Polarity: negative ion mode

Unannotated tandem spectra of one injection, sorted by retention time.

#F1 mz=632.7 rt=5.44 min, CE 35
380.6 / 7 | 464.4 / 31 | 548.3 / 100 | 549.4 / 3

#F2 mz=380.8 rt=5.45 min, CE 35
212.8 / 3 | 296.6 / 100 | 297.6 / 3

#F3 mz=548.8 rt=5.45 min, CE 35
296.8 / 4 | 380.4 / 50 | 464.4 / 100

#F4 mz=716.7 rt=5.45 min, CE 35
380.6 / 6 | 464.4 / 13 | 548.3 / 61 | 550.5 / 4 | 632.2 / 100 | 670.5 / 2

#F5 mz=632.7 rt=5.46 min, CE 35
380.5 / 9 | 464.4 / 29 | 548.3 / 100 | 549.3 / 3

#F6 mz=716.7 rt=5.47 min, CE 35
380.4 / 8 | 464.4 / 12 | 548.3 / 67 | 550.5 / 3 | 632.2 / 100 | 633.3 / 3 | 670.4 / 2

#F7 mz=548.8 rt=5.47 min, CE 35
296.7 / 5 | 380.4 / 50 | 464.4 / 100

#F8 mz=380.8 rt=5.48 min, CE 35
212.9 / 3 | 296.5 / 100

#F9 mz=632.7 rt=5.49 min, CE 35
380.4 / 7 | 464.4 / 29 | 546.5 / 2 | 548.3 / 100

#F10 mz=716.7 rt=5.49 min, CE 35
380.5 / 7 | 464.4 / 13 | 548.4 / 70 | 630.4 / 10 | 631.6 / 9 | 632.2 / 100 | 668.4 / 3 | 670.2 / 3 | 691.5 / 3 | 692.4 / 6

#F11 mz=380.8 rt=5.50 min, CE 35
212.8 / 3 | 296.6 / 100

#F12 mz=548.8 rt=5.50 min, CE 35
296.6 / 4 | 379.9 / 2 | 380.6 / 43 | 462.7 / 5 | 464.3 / 100

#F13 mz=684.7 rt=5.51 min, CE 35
598.4 / 100 | 599.4 / 7 | 600.5 / 75 | 624.3 / 3 | 636.6 / 5 | 637.3 / 4 | 638.6 / 4 | 664.5 / 6 | 665.3 / 2 | 666.4 / 14

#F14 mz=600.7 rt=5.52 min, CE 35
500.9 / 2 | 512.5 / 5 | 514.5 / 100 | 516.5 / 80 | 517.6 / 9 | 540.7 / 3 | 552.5 / 6 | 553.7 / 3 | 554.6 / 28 | 582.5 / 52

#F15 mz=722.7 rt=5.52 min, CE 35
550.3 / 3 | 552.2 / 3 | 554.5 / 2 | 634.4 / 3 | 636.3 / 17 | 638.3 / 28 | 676.2 / 100 | 677.2 / 3 | 702.4 / 2

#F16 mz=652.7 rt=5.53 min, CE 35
566.4 / 76 | 567.5 / 5 | 568.5 / 100

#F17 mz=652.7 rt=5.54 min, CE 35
566.6 / 64 | 567.7 / 7 | 568.6 / 100 | 605.2 / 2 | 606.5 / 3 | 632.6 / 3 | 633.8 / 2 | 634.6 / 3

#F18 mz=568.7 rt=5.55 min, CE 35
314.9 / 3 | 432.7 / 3 | 466.6 / 3 | 468.6 / 6 | 482.5 / 100 | 484.5 / 75 | 548.5 / 22 | 550.5 / 31

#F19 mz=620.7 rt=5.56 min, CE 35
534.2 / 13 | 535.5 / 61 | 536.7 / 12 | 537.7 / 10 | 573.5 / 11 | 574.4 / 21 | 600.5 / 60 | 601.7 / 17 | 602.6 / 100 | 604.5 / 36

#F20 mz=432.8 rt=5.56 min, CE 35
314.9 / 27 | 332.8 / 13 | 334.1 / 16 | 347.8 / 26 | 349.9 / 17 | 386.6 / 100 | 387.7 / 29 | 414.8 / 18 | 416.7 / 52 | 432.7 / 9

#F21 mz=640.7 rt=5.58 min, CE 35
504.7 / 3 | 542.5 / 8 | 586.5 / 2 | 604.6 / 30 | 622.5 / 100

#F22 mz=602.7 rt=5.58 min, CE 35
486.8 / 2 | 504.6 / 100 | 584.6 / 7

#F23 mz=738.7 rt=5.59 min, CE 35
622.7 / 2 | 640.6 / 100 | 720.5 / 3

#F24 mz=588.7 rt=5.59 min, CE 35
416.9 / 9 | 440.7 / 5 | 454.7 / 9 | 457.1 / 6 | 472.8 / 5 | 488.7 / 100 | 490.7 / 6 | 529.1 / 10 | 568.7 / 79 | 570.6 / 41

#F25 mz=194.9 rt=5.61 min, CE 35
96.9 / 2 | 176.8 / 100

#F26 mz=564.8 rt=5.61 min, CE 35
323.0 / 4 | 466.6 / 100

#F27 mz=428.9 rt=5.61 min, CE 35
330.7 / 100

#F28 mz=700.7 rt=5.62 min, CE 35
600.9 / 2 | 602.5 / 100 | 682.6 / 3

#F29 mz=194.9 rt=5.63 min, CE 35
96.8 / 2 | 176.8 / 100

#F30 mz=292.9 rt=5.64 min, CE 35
145.1 / 3 | 194.9 / 100
